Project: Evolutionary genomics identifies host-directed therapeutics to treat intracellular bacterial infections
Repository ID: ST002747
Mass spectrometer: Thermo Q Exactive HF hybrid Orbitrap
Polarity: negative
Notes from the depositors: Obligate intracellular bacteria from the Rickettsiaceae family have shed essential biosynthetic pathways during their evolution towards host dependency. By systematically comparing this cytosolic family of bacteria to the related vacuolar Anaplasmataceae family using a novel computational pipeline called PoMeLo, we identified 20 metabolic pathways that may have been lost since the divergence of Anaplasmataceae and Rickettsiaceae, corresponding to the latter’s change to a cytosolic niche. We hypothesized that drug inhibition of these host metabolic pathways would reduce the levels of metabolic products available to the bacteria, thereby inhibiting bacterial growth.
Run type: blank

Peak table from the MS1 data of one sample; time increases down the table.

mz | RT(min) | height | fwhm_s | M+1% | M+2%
725.643 | 9.01 | 7.0e4 | 5 | - | -
509.374 | 9.01 | 6.7e4 | 15 | - | -
874.615 | 9.02 | 8.2e4 | 14 | - | -
892.683 | 9.02 | 7.1e4 | 18 | - | -
516.406 | 9.03 | 7.8e4 | 8 | - | -
510.350 | 9.05 | 7.4e4 | 7 | - | -
786.475 | 9.06 | 8.0e4 | 5 | - | -
663.521 | 9.06 | 7.5e4 | 6 | - | -
846.498 | 9.06 | 7.4e4 | 4 | - | -
520.409 | 9.06 | 6.8e4 | 9 | - | -
860.513 | 9.07 | 9.2e4 | 5 | - | -
251.201 | 9.07 | 8.9e4 | 24 | - | -
301.796 | 9.07 | 8.3e4 | 4 | - | -
849.634 | 9.08 | 8.7e4 | 18 | - | -
243.953 | 9.08 | 7.8e4 | 9 | - | -
960.475 | 9.08 | 7.2e4 | 4 | - | -
301.792 | 9.09 | 1.4e5 | 6 | - | -
640.525 | 9.09 | 7.5e4 | 18 | - | -
561.304 | 9.10 | 8.3e4 | 31 | - | -
850.641 | 9.10 | 7.0e4 | 8 | - | -
844.654 | 9.11 | 8.4e4 | 21 | - | -
853.610 | 9.11 | 7.0e4 | 16 | - | -
467.305 | 9.12 | 7.6e4 | 31 | - | -
398.291 | 9.12 | 9.9e4 | 26 | - | -
301.788 | 9.13 | 1.1e5 | 3 | - | -
897.473 | 9.14 | 9.2e4 | 4 | - | -
412.123 | 9.14 | 6.7e4 | 32 | - | -
706.559 | 9.15 | 7.2e4 | 12 | - | -
328.168 | 9.16 | 7.8e4 | 3 | - | -
919.603 | 9.16 | 7.1e4 | 2 | - | -
848.631 | 9.16 | 6.9e4 | 7 | - | -
586.328 | 9.17 | 8.1e4 | 7 | - | -
654.580 | 9.17 | 6.9e4 | 10 | - | -
638.509 | 9.17 | 8.4e4 | 7 | - | -
727.658 | 9.20 | 6.7e4 | 5 | - | -
831.566 | 9.20 | 9.8e4 | 17 | 84 | -
689.537 | 9.20 | 9.4e4 | 9 | - | -
971.646 | 9.20 | 7.6e4 | 8 | - | -
941.499 | 9.21 | 1.1e5 | 4 | - | -
771.685 | 9.21 | 1.1e5 | 6 | - | -
